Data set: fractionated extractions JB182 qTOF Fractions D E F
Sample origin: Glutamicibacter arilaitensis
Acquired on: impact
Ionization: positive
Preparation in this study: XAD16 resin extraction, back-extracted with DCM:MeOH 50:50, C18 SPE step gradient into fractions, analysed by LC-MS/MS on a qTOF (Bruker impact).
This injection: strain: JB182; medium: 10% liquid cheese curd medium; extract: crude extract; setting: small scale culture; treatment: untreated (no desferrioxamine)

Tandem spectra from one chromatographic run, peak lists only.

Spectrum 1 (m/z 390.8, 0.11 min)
strong (>30%): 149.0 166.5 251.0 278.7
medium (5-30%): 296.9

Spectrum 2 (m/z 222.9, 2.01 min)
strong (>30%): 138.7 176.6 207.2
medium (5-30%): 110.8 149.5 184.8 187.0 204.3 205.0 205.9 208.8

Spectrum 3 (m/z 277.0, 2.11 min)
strong (>30%): 230.9 248.8
medium (5-30%): 220.2

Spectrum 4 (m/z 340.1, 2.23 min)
strong (>30%): 211.9 265.9 267.6 281.4 307.8 314.2 316.3 322.1 324.3
medium (5-30%): 120.8 196.5 215.2 220.8 241.6 260.0 268.8 276.5 286.1 300.5 301.9 311.2 318.3 325.2 327.5

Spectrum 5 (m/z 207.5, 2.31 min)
strong (>30%): 193.6
medium (5-30%): 175.6 184.8 192.4 207.5

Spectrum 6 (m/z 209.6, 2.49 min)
strong (>30%): 176.8 177.6 180.6 190.9 193.7 194.9 195.6
medium (5-30%): 90.5 94.1 106.8 117.8 121.1 138.8 146.7 149.3 152.0 162.9 163.7 172.6 199.0 199.9 206.8 208.1

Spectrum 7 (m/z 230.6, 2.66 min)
strong (>30%): 121.3 194.6 212.7 216.6 228.8
medium (5-30%): 69.5 80.8 115.7 138.4 162.9 164.1 167.1 178.7 182.9 186.8 188.9 198.8 201.9 213.8 215.3 219.0
weak (<5%): 200.4

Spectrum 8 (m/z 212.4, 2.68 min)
strong (>30%): 179.7 194.9
medium (5-30%): 77.8 94.9 111.9 149.9 165.7 166.6 172.4 176.4 182.7 184.1 197.5 198.2 208.6
weak (<5%): 184.9

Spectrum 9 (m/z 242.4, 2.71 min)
strong (>30%): 110.1 126.7 224.8
medium (5-30%): 141.0 155.9 158.9 166.7 191.9 195.9 196.9 198.8 205.9 206.7 214.6 219.4 227.1 228.9 230.8 237.2 242.5

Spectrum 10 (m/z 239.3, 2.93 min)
strong (>30%): 162.3 163.0 208.9 221.0 224.6
medium (5-30%): 116.8 119.1 122.8 154.0 161.0 177.2 192.7 194.5 202.8 203.8 210.6 213.7 226.9
weak (<5%): 146.8

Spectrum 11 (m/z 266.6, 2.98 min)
strong (>30%): 191.1 220.1 223.7 237.6 243.4 251.5 266.3
medium (5-30%): 104.8 131.7 182.6 201.7 208.6 221.9 222.7 239.8 248.9 252.1 255.6 259.2 263.6

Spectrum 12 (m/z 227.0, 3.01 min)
strong (>30%): 208.9
medium (5-30%): 83.0 97.3 108.5 109.7 113.2 114.0 118.9 128.9 134.9 149.1 153.0 155.5 162.0 168.8 177.0 181.6 190.9 194.5 195.6 197.9 209.8 212.7
weak (<5%): 212.1
